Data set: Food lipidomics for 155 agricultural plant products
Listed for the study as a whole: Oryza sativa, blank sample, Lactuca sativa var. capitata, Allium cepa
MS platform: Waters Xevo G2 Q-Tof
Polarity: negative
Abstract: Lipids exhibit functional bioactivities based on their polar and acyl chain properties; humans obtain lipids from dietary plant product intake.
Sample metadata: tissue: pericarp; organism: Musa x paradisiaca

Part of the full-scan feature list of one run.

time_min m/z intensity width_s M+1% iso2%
8.66 324.712 2.2e2 2 - -
8.67 162.837 4.4e2 3 - -
8.67 106.041 2.9e2 2 - -
8.67 142.884 5.1e2 5 - -
8.68 221.840 3.4e2 2 - -
8.68 119.025 2.0e2 2 - -
8.69 195.808 5.1e2 2 - -
8.69 255.823 3.6e2 3 - -
8.70 123.055 4.1e2 2 - -
8.70 164.837 2.5e2 2 - -
8.70 133.012 2.4e2 3 - -
8.70 735.455 1.8e2 2 - -
8.70 219.844 7.6e2 4 - -
8.70 729.427 5.6e2 2 - -
8.70 162.844 3.7e2 3 - -
8.70 243.949 2.4e2 2 - -
8.70 187.940 2.2e2 2 - -
8.71 693.448 7.4e2 1 - -
8.71 673.466 3.7e2 2 - -
8.72 697.473 4.7e2 3 - -
8.72 134.041 2.4e2 1 - -
8.72 195.068 2.5e2 2 - -
8.72 226.904 2.3e2 1 - -
8.72 231.931 2.3e2 3 - -
8.73 221.843 4.9e2 4 - -
8.73 324.713 2.6e2 2 - -
8.74 670.456 4.5e2 3 - -
8.74 189.859 3.5e2 1 - -
8.74 159.975 2.3e2 3 - -
8.74 693.450 4.5e2 2 - -
8.74 257.818 4.2e2 1 - -
8.74 185.911 2.2e2 2 - -
8.74 101.934 2.1e2 5 - -
8.75 142.881 7.5e2 2 - -
8.75 195.811 4.6e2 3 - -
8.75 300.203 2.4e2 4 - -
8.76 162.842 5.1e2 2 - -
8.76 221.839 4.9e2 2 - -
8.76 195.813 5.0e2 3 - -
8.76 144.925 5.7e2 2 - -
